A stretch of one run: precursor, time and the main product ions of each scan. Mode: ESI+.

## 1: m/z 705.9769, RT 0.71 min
        Peak m/z    INTENSITY [%]
         644.010              100
         705.973               23
         645.023               17
         643.948               15
         407.052               11
         643.884               10
         503.202               10
         702.203                9
         270.944                9
         373.880                8
         381.117                7
         287.958                7
         395.045                7
         479.572                7
         317.917                7
         380.985                7
         454.344                7
         566.843                7
         575.640                7
         576.559                7
         593.466                7
         649.218                7

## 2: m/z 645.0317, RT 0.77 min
        Peak m/z    INTENSITY [%]
         233.060              100
         441.524               94
         163.036               92
         339.416               89
         456.807               86
         529.199               86
         312.965               78
         313.988               78
         484.009               78
         591.459               75
         626.010               75
         401.934               69
         453.109               69
         623.320               69
         235.090               67
         530.831               67
         543.016               67
         336.772               64
         297.024               61
         352.891               61
         388.936               61
         474.980               61

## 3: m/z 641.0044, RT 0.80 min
        Peak m/z    INTENSITY [%]
         641.005              100
         478.917               52
         274.933               45
         354.399               44
         552.974               38
         439.516               36
         437.385               35
         476.002               35
         120.984               33
         550.045               33
         319.200               32
         418.500               32
         514.043               32
         602.093               32
         585.270               30
         439.054               29
         498.935               29
         617.971               29
         350.010               27
         428.850               27
         437.799               27
         593.995               27

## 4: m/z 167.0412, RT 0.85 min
        Peak m/z    INTENSITY [%]
          84.960              100
         162.006               35
         143.995               31
         125.987               25
         120.081               23
         167.041               17
         116.963               13
         151.087               12
         140.036                8
         102.972                8
         163.005                7
         165.024                7
         120.979                5

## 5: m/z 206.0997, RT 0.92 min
        Peak m/z    INTENSITY [%]
         188.071              100
         146.059               38
         118.067               16
         144.081               10
         189.073               10
         147.065                7
         170.059                6
         159.093                5
         132.083                5
         143.072                5

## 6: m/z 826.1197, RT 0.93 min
        Peak m/z    INTENSITY [%]
         622.030              100
         623.030               19
         205.097               15
         188.070               15
         644.016                7
         769.446                7
         789.875                7
         144.085                6
         450.450                6
         364.959                6
         513.088                6
         800.046                6
         164.941                6
         372.917                6
         384.040                6
         693.934                6
         269.001                5
         331.940                5
         394.989                5
         644.762                5
         799.088                5
         206.086                5

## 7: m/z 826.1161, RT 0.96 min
        Peak m/z    INTENSITY [%]
         622.028              100
         205.100               38
         540.004               13
         188.071               12
         635.619                8
         204.061                7
         641.931                7
         135.000                6
         206.101                6
         558.022                6
         643.988                6
         371.389                6
         519.993                6
         646.049                5
         146.063                5
         203.072                5
         671.045                5
         714.778                5
         310.990                5
         391.961                5
         567.382                5
          86.955                5

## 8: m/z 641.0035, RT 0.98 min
        Peak m/z    INTENSITY [%]
         641.005              100
         557.231               37
         266.986               32
         518.001               32
         546.882               27
         639.219               26
         407.034               25
         419.008               25
         453.286               24
         204.970               23
         339.078               23
         351.880               23
         366.968               23
         620.362               23
         601.988               22
         637.979               22
         311.004               21
         250.975               20
         452.988               20
         637.945               20
         301.151               19
         345.145               19

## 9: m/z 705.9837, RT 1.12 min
        Peak m/z    INTENSITY [%]
         644.014              100
         705.974               19
         646.025               11
         643.936               11
         645.020               11
         414.484               10
         286.941                9
         567.355                9
         622.011                9
         626.527                8
         574.960                8
         427.992                8
         480.901                8
         520.005                7
         540.008                7
         582.009                7
         328.938                7
         367.940                7
         453.308                6
         557.101                6
         654.955                6
         435.870                6

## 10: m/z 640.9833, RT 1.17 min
        Peak m/z    INTENSITY [%]
         602.029              100
         488.938               79
         271.075               77
         430.476               60
         493.994               60
         509.582               52
         537.812               52
         564.434               52
         268.918               50
         300.773               50
         514.084               50
         525.880               50
         330.916               48
         541.000               48
         479.488               46
         489.150               46
         233.986               44
         452.804               44
         469.836               44
         511.165               44
         229.078               42
         477.165               42

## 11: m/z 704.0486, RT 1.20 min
        Peak m/z    INTENSITY [%]
         644.012              100
         645.005               14
         602.021               10
         541.724                8
         646.015                6
         409.186                6
         586.489                6
         644.411                6
         403.447                6
         612.983                5
         636.770                5
          84.956                5
         582.903                5
         699.008                5
         352.974                5
         597.948                5
         685.979                5
         331.895                5
          87.055                5
         353.826                5
         542.486                5
         355.996                4

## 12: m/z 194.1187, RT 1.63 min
        Peak m/z    INTENSITY [%]
         194.120              100
         135.043               28
         173.028               12
         191.057               11
         172.955               10
         184.018                9
         149.019                9
         170.977                8
         180.071                7
         136.932                6
         175.084                6
         152.977                5
         156.955                5
         159.029                5
          99.000                5

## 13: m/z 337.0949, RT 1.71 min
        Peak m/z    INTENSITY [%]
         130.068              100
         277.935               55
         331.225               46
         318.196               35
         289.169               32
         142.022               31
         335.194               25
         244.057               24
         280.937               24
         286.939               23
         174.033               22
         184.040               22
         294.894               22
         177.102               21
         206.000               21
         273.002               21
         282.031               21
         232.096               20
         129.064               19
         298.166               19
         322.931               19
         225.021               18

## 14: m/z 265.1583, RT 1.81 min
        Peak m/z    INTENSITY [%]
         177.055              100
         265.157               45
         178.060               19
         145.031               17
         256.047               15
          84.961               12
          74.933               12
         239.976               11
         248.136               11
         232.076               10
         215.087               10
         165.004                9
         175.080                9
         115.086                9
         225.030                9
          89.106                8
         176.986                8
         188.981                8
         235.964                8
         104.054                7
         231.105                7
          98.012                7

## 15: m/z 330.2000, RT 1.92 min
        Peak m/z    INTENSITY [%]
          86.096              100
         274.158               39
         149.064               24
         156.078               24
         183.150               21
         126.053               17
         211.141               16
          98.060               15
         195.119               15
         311.108               14
         247.051               12
         289.138               11
         170.920               11
         196.110               11
         189.940               10
         296.115               10
         302.095               10
         219.019               10
         312.175               10
         110.075                9
         205.016                9
         117.068                9

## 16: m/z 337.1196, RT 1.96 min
        Peak m/z    INTENSITY [%]
         335.208              100
         136.931               51
         213.996               51
         152.073               49
         250.992               42
         318.053               38
         215.132               37
         237.105               34
         112.039               32
         273.186               32
         287.049               32
         302.055               32
         323.046               32
         113.022               31
         260.122               31
         250.938               28
         132.066               27
         135.041               27
         158.929               27
         271.030               27
         310.920               27
         164.005               23

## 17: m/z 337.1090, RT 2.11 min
        Peak m/z    INTENSITY [%]
         337.108              100
         335.115                7
         175.984                6
         149.015                5
         274.109                5
         139.024                5
         219.014                5
         316.015                5
         250.909                4
         312.008                4
         151.011                4
         196.125                4
         267.960                4
         289.056                4
         154.935                4
         281.949                4
         131.003                4
         160.002                4
         243.089                4
         331.214                4
         249.998                3
         328.106                3

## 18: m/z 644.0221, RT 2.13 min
        Peak m/z    INTENSITY [%]
         641.003              100
         622.037               98
         602.021               90
         201.012               76
         538.014               76
         455.195               69
         587.951               69
         351.958               67
         469.153               65
         274.962               63
         497.589               61
         455.984               55
         331.831               53
         546.984               53
         243.945               51
         355.967               51
         383.008               51
         265.081               49
         370.942               49
         549.990               49
         165.072               47
         500.179               47

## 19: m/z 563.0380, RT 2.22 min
        Peak m/z    INTENSITY [%]
         293.014              100
         294.015               25
         295.009               13
         271.029               11
         209.149                9
         141.020                7
         156.015                7
         363.005                6
         311.005                5
         311.032                5
         311.987                4
         166.088                4
         504.080                4
         527.197                4
         561.349                4

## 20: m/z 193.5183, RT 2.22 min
        Peak m/z    INTENSITY [%]
         182.009              100
         114.959               76
         150.010               67
         191.013               67
         108.046               65
         148.993               47
         156.011               45
         135.019               31
         135.046               31

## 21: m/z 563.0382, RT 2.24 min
        Peak m/z    INTENSITY [%]
         293.015              100
         294.017               20
         295.008               13
         311.027               13
         271.037               10
         334.038                7

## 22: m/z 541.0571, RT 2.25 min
        Peak m/z    INTENSITY [%]
         271.032              100
         156.013               45
         272.039               17
         108.044               13
         273.035               10
         231.068                8
         119.030                8
         462.547                8
         458.438                7
         327.989                6
         126.061                6
         366.068                6
         285.159                6
         383.150                6
         494.049                6
         213.121                6
         313.969                5
         340.168                5
         385.034                5
         481.994                5
          93.050                5
         136.075                5

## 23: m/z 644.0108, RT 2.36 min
        Peak m/z    INTENSITY [%]
         644.009              100
         640.992               11
         602.010                7
         622.033                7
         237.028                6
         493.543                5
         522.025                5
         618.388                5
         357.130                5
         396.889                4
         376.950                4
         211.903                4
         407.963                4
         546.410                4
         522.929                4
         310.034                4
         471.427                4
         546.480                4
         601.210                4
         456.002                4
         465.978                4
         521.010                4

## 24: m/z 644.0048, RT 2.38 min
        Peak m/z    INTENSITY [%]
         644.006              100
         641.005               40
         602.018               25
         477.868               17
         629.926               12
         378.969               12
         267.980               11
         299.190               11
         595.424               11
         619.469               11
         363.980               10
         310.949               10
         303.173               10
         356.997               10
         272.939                9
         403.223                9
         518.011                9
         252.930                9
         539.038                9
         435.979                9
         505.606                9
         542.212                9

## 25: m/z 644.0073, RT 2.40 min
        Peak m/z    INTENSITY [%]
         644.008              100
         641.005               22
         455.144                8
         602.021                8
         602.068                7
         641.494                7
         254.157                7
         418.712                7
         440.183                7
         442.526                7
         401.076                6
         409.904                6
         605.412                6
         456.738                6
         346.421                6
         351.185                6
         414.950                6
         432.352                6
         549.787                5
         466.770                5
         575.878                5
         323.098                5

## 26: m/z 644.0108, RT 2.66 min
        Peak m/z    INTENSITY [%]
         644.010              100
         641.115               14
         640.995               13
         602.026               13
         409.031               10
         535.976                9
         545.439                9
         534.417                8
         403.236                8
         345.028                7
         507.994                7
         533.963                7
         423.970                7
         547.565                7
         562.458                7
         388.005                7
         642.205                7
         420.041                7
         583.523                7
         140.068                6
         298.930                6
         232.072                6

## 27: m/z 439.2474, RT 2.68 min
        Peak m/z    INTENSITY [%]
         292.203              100
         147.042               60
         204.102               49
         439.246               34
         275.174               19
         242.973               16
         396.906               16
         205.101               14
         148.048               13
         318.181               12
         294.233               12
         339.229               12
         135.085               11
         246.121               11
         293.201               10
          93.070               10
         414.966               10
         221.112               10
         270.979               10
         383.446               10
         415.703                9
         119.049                9

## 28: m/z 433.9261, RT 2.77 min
        Peak m/z    INTENSITY [%]
         147.044              100
         204.101               50
         292.203               42
         275.173               17
         119.048               10
         195.110                6

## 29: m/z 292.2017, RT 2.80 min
        Peak m/z    INTENSITY [%]
         292.205              100
         147.044               80
         204.100               55
         275.178               17
         148.045               16
         205.103               12
         227.089                9
         221.133                9
         119.047                8
         182.991                7
         225.941                7
         119.022                7
         120.082                7
         195.033                6
         280.054                6
         280.200                5
         112.115                5
         191.022                5
          84.079                5
         288.982                5
         129.136                4
          97.991                4

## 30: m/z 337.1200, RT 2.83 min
        Peak m/z    INTENSITY [%]
          86.098              100
         258.734               61
         162.052               60
         331.213               56
         118.000               53
         201.131               53
         252.999               50
         305.083               48
         310.908               47
         173.134               45
         184.986               45
         254.031               45
         252.967               44
         189.034               42
         256.947               39
         295.873               39
         120.083               37
         205.001               37
         234.032               37
         279.119               37
         125.061               35
         306.917               35

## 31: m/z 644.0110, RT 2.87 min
        Peak m/z    INTENSITY [%]
         644.010              100
         602.026               11
         156.988                9
         641.537                9
         506.945                9
         541.766                8
         640.360                8
         407.032                8
         423.119                8
         229.020                7
         229.075                7
         518.272                7
         612.769                7
         488.934                7
         371.078                6
         371.030                6
         415.231                6
         435.719                6
         487.868                6
         581.473                6
         641.016                6
         162.002                6

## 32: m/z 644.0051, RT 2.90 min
        Peak m/z    INTENSITY [%]
         644.011              100
         641.010               12
         243.975                9
         207.065                8
         589.231                7
         254.923                7
         480.191                7
         631.814                7
         443.512                7
         466.557                7
         539.112                6
         570.019                6
         273.020                6
         503.298                6
         173.132                6
         463.969                6
         597.450                6
         332.935                5
         541.998                5
         146.058                5
         165.076                5
         281.119                5

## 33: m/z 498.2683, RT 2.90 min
        Peak m/z    INTENSITY [%]
         177.056              100
         498.263               72
         322.215               40
         234.112               31
         145.029               17
         305.197               16
         255.111               11
         178.058               11
         149.061               10
         225.042               10
         304.204               10
          96.050                9
         305.145                9
         455.317                8
         342.075                8
         408.153                8
          91.050                7
         323.219                7
         364.890                7
         141.001                7
         220.034                7
         245.073                7

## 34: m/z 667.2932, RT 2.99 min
        Peak m/z    INTENSITY [%]
         667.300              100
         510.221               70
         337.119               49
         309.122               47
         622.033               40
         369.142               35
         338.125               34
         452.224               31
         370.148               27
         511.227               24
         478.197               24
         635.269               24
         339.130               20
         647.280               16
         628.043               16
         310.133               15
         636.279               14
         208.821               13
         623.021               13
         148.053               12
         311.129               12
         479.207               12

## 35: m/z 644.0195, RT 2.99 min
        Peak m/z    INTENSITY [%]
         644.015              100
         641.002               24
         641.530               15
         424.377               14
         434.945               12
         469.219               12
          84.065               11
         267.191               11
         372.078               11
         455.998               11
         476.123               11
         440.451               10
          97.084               10
         415.699               10
         473.904                9
         484.156                9
         307.027                9
         295.122                9
         411.059                9
         504.085                9
         512.538                9
         603.045                8

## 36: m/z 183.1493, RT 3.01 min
        Peak m/z    INTENSITY [%]
         156.138              100
         183.147               51
          97.967               29
         159.971               24
         177.971               20
         125.991               19
         141.963               14
         157.142               13
         159.078               10
         111.044                8
         115.978                8
         162.005                8
          81.068                8
         113.953                8
         125.063                8
         139.976                8
         143.073                7
         179.069                7
         136.951                6
         176.979                6
         113.966                6
         161.019                5

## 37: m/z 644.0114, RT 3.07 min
        Peak m/z    INTENSITY [%]
         644.013              100
         264.016               16
         256.022                9
         363.133                8
         109.023                8
         547.938                8
         614.284                8
         630.980                8
         182.019                8
         600.874                8
         468.398                8
         555.904                8
         563.451                8
         641.007                8
         327.168                7
         339.209                7
         340.238                7
         177.100                7
         245.043                7
         237.055                6
         543.009                6
         290.950                6

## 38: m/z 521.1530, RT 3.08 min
        Peak m/z    INTENSITY [%]
         177.055              100
         145.027               19
         345.110               14
         178.059               10
         441.199                7
         347.108                7
         265.158                6
         346.111                5
         117.032                5
         257.021                5
         231.894                4
         179.065                4

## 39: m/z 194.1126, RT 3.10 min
        Peak m/z    INTENSITY [%]
          74.912              100
         135.042               77
         179.000               71
         113.938               66
         150.934               63
         170.989               60
         117.998               54
         129.989               54
         175.108               54

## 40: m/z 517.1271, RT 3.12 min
        Peak m/z    INTENSITY [%]
         163.040              100
         177.056               28
         367.407               16
         471.989               16
         487.036               13
         466.759               11
         345.999               10
         357.048               10
         178.065               10
         214.118                9
         446.113                9
         473.056                9
         131.118                8
         188.986                8
         262.916                8
         485.910                8
         358.235                8
         425.991                8
         348.977                7
         108.984                7
         237.008                7
         438.139                7

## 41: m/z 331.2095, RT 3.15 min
        Peak m/z    INTENSITY [%]
         331.211              100
         149.059               17
         329.196               11
         274.818                8
         324.695                7
         162.061                7
         190.980                7
         251.952                7
         304.918                6
         306.902                6
         181.121                6
         157.063                6
          95.084                5
         243.089                5
         329.084                5
         274.132                5
         282.316                5
         310.017                5
         302.129                5
         116.069                4
         195.079                4
         283.105                4

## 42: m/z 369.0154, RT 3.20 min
        Peak m/z    INTENSITY [%]
         271.927              100
         263.945               83
         276.986               83
         326.212               77
         347.100               75
         348.719               75
         185.037               73
         253.953               69
         288.948               67
         190.949               62
         194.907               62
         352.898               62
         227.022               60
         335.933               60
         355.010               58
          95.082               56
         165.088               56
         254.990               56
         283.045               56
         307.187               56
         362.051               54
         207.102               52

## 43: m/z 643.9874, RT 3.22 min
        Peak m/z    INTENSITY [%]
         641.008              100
         515.057               50
         280.069               42
         112.055               41
         183.997               41
         161.093               39
         264.043               39
         499.009               39
         570.407               39
         467.165               38
         287.139               36
         340.863               36
         489.139               36
         540.907               36
         536.960               34
         641.196               34
         233.070               33
         267.940               33
         308.944               33
         419.027               33
         499.441               33
         501.997               33

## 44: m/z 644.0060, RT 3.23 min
        Peak m/z    INTENSITY [%]
         644.013              100
         642.161               16
         602.039               16
         499.565               12
         641.009               11
         642.307                9
         425.215                9
         157.101                8
         352.040                8
         541.242                8
         197.897                8
         421.233                8
         411.741                8
         523.455                8
         538.616                8
         243.117                7
         246.011                7
         515.616                7
         587.549                7
         351.960                7
         478.336                7
         543.556                7

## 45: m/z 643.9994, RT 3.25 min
        Peak m/z    INTENSITY [%]
         644.008              100
         566.647               11
         625.262               10
         408.124               10
         345.070                8
         642.276                8
         306.261                8
         538.399                8
         616.983                8
         202.979                7
         344.113                7
         602.021                7
         620.327                7
         275.134                7
         641.990                7
         289.025                6
         319.038                6
         438.534                6
         507.092                6
         312.197                6
         449.923                6
         502.587                6

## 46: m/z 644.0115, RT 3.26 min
        Peak m/z    INTENSITY [%]
         644.009              100
         517.814               21
         539.124               16
         602.021               12
         332.047                9
         543.284                9
         255.021                8
         401.990                8
         554.959                7
         588.867                7
         447.490                7
         599.943                7
         495.940                7
         577.686                7
         599.231                7
         492.775                6
         573.012                6
         641.211                6
         641.497                6
         629.181                6
         641.008                6
         227.899                6

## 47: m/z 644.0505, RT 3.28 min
        Peak m/z    INTENSITY [%]
         602.023              100
         641.343               74
         642.145               71
         404.157               51
         218.131               46
         332.945               46
         147.007               43
         486.899               43
         529.047               43
         566.353               43
         641.977               43
         559.608               42
         641.001               42
         506.060               41
         479.452               39
         611.647               39
         326.058               38
         450.088               38
         558.091               38
         252.941               37
         305.001               37
         400.977               37

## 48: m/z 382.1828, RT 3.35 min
        Peak m/z    INTENSITY [%]
         147.043              100
         235.144               40
         119.049               22
         331.220               15
         258.043               10
         311.963                8
         375.178                7
         372.027                7
         185.111                7
         215.139                7
         160.990                6
         196.854                6
          80.948                6
         148.048                6
         287.164                6
         155.014                5
         283.086                5
         289.992                5
         313.206                5
          84.957                5
         282.056                5
         360.983                5

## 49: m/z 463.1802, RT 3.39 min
        Peak m/z    INTENSITY [%]
         463.183              100
         438.970               14
         330.968               10
         178.056               10
          99.979                9
         388.824                9
         435.716                9
         123.114                9
         150.055                9
         175.032                9
         279.149                9
         370.204                8
         162.031                8
         211.079                7
         376.433                7
         243.868                7
         394.967                7
         187.151                6
         319.053                6
         355.839                6
         377.145                6
         419.721                6

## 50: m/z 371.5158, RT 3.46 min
        Peak m/z    INTENSITY [%]
         349.008              100
         358.007               73
         339.074               58
         209.972               53
         247.933               53
         338.110               52
         192.879               47
         248.227               45
         318.990               45
         145.024               44
         170.005               44
         224.230               44
         313.082               43
         243.219               42
         348.010               40
         246.936               39
         270.941               39
         326.109               39
         288.043               38
         339.994               38
         217.911               36
         234.925               36

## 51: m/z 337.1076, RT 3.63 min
        Peak m/z    INTENSITY [%]
         337.105              100
         331.222               16
         125.078                9
         209.006                9
         244.039                8
         153.054                7
         213.088                7
         235.051                7
         291.019                6
         304.902                6
         255.008                6
         274.101                6
         282.248                6
         299.141                6
         303.229                6
          85.101                6
         300.988                6
         306.868                5
         331.057                5
         313.899                5
         240.184                5
         268.988                5

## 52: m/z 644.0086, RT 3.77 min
        Peak m/z    INTENSITY [%]
         644.015              100
         388.708               12
         383.192               10
         287.198                8
         622.071                8
         633.117                8
         468.189                8
         208.030                7
         346.996                7
         558.020                7
         564.113                7
         326.129                7
         485.593                7
         561.463                6
         615.851                6
         271.122                6
         582.843                6
         375.041                5
         520.819                5
         601.997                5
         621.795                5
         281.021                5

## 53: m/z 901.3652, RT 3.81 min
        Peak m/z    INTENSITY [%]
         901.358              100
         287.146               11
         500.579               11
         169.968               10
         208.065               10
         565.193                9
         876.866                9
         268.012                9
         190.060                8
         524.334                8
         800.249                8
         692.547                8
         784.688                8
         757.371                8
         833.474                8
         214.913                7
         238.902                7
         177.110                7
         459.004                7
         479.674                7
         598.239                7
         679.422                7

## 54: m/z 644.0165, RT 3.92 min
        Peak m/z    INTENSITY [%]
         644.011              100
         570.717                7
         641.998                7
         210.911                7
         467.192                6
         379.295                6
         461.864                6
         169.137                6
         212.922                6
         395.462                6
         498.996                6
         325.930                5
         374.065                5
         285.164                5
         474.519                5
         580.183                5
         251.151                5
         317.062                5
         355.099                5
         641.760                5
         642.318                5
         207.048                4

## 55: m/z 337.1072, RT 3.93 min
        Peak m/z    INTENSITY [%]
         337.103              100
         299.151                6
         323.923                5
         139.037                5
         217.025                4
         187.059                4
         223.092                4
         283.958                4
         120.082                4
         127.041                4
         309.147                4
         306.120                3
         307.059                3
         245.029                3
         178.987                3
         278.993                3
         263.080                3
         313.132                3
         313.199                3
         314.854                3
         311.144                3
         269.876                2

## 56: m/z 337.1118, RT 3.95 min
        Peak m/z    INTENSITY [%]
         208.987              100
         331.215               76
         127.079               67
          84.961               57
         134.975               44
         151.025               43
         159.005               43
         186.934               43
         256.074               43
         269.047               43
         329.922               43
         149.129               41
         170.957               41
         258.083               39
         299.210               39
         333.907               37
         334.793               33
         318.155               31
         133.014               30
         166.079               30
         248.994               30

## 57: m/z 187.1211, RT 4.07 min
        Peak m/z    INTENSITY [%]
         187.123              100
         181.953               21
         163.941               17
         164.017               11
         163.121               10
          96.087                9
         141.964                9
         159.014                8
         172.946                7
         181.012                6
         181.982                6
         171.001                6
         183.017                5

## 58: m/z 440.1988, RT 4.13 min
        Peak m/z    INTENSITY [%]
         177.055              100
         145.029               28
         308.073               19
         351.080               17
         396.465                9
         291.137                7
         150.062                7
         181.069                7
         146.034                6
         189.030                6
         118.069                6
         187.034                5
         393.939                5
         141.072                5
         151.071                5
         221.998                5
         321.004                5
         265.084                5
         147.042                5
         347.022                5
         391.899                5
         162.992                4

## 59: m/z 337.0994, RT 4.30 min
        Peak m/z    INTENSITY [%]
         337.103              100
         331.210               13
         279.111               11
         275.054               10
         279.165               10
         160.048                9
         193.088                9
          85.066                9
         291.984                9
         238.052                9
         276.949                9
         123.034                8
         163.022                7
         308.081                7
         302.933                7
         195.113                6
         295.846                6
         144.000                6
         281.096                6
         317.130                6
         335.245                6
         191.957                6

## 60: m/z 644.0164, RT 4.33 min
        Peak m/z    INTENSITY [%]
         644.010              100
         602.029               16
         274.930               10
         177.052                9
         610.772                8
         355.092                7
         403.056                7
         462.292                7
         494.282                7
         538.357                7
         215.000                7
         403.180                7
         175.150                7
         565.341                7
         591.174                7
         439.058                6
         498.043                6
         505.578                6
         571.777                6
         615.026                6
         102.054                6
         210.011                6

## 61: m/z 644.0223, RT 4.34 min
        Peak m/z    INTENSITY [%]
         644.015              100
         602.022               12
         507.354               11
         574.831               11
         638.981               11
         572.853               10
         110.071               10
         554.605               10
         134.033                9
         227.033                9
         255.123                9
         632.187                9
         531.876                8
         557.596                8
         285.890                8
         602.999                8
         401.250                7
         469.046                7
         499.178                7
         161.130                7
         274.037                7
         414.857                7

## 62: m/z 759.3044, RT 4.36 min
        Peak m/z    INTENSITY [%]
         583.258              100
         297.123               36
         759.297               34
         584.263               17
         297.064               11
         270.129                9
         357.097                7
         269.129                7
         298.133                7
         471.845                7
         652.173                7
         710.135                7
         299.149                6
         637.130                6
         727.958                6
         754.548                6
         305.735                6
         310.917                6
         500.676                6
         538.270                6
         743.274                6
         675.438                6

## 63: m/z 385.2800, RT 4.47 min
        Peak m/z    INTENSITY [%]
          95.087              100
         163.147               54
         368.020               50
         383.257               49
         257.151               37
         361.996               36
          79.059               35
         260.912               35
         120.976               34
          85.065               32
         351.032               32
         107.067               31
         121.100               31
         338.032               30
         207.213               29
         346.973               29
         365.123               29
         342.967               28
         353.118               28
         323.992               27
         347.110               27
         353.890               27

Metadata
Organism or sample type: Homo sapiens
Mass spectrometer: impact
Preparation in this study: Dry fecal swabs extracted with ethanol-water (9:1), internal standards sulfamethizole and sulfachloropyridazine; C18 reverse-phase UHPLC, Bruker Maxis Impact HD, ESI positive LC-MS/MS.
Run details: material: feces; clinical group: healthy; extract: ethanol-water (9:1); method: C18 reverse phase, ESI positive, Maxis Impact HD; time: day 24
Title: Malawi Legume Study
Accession: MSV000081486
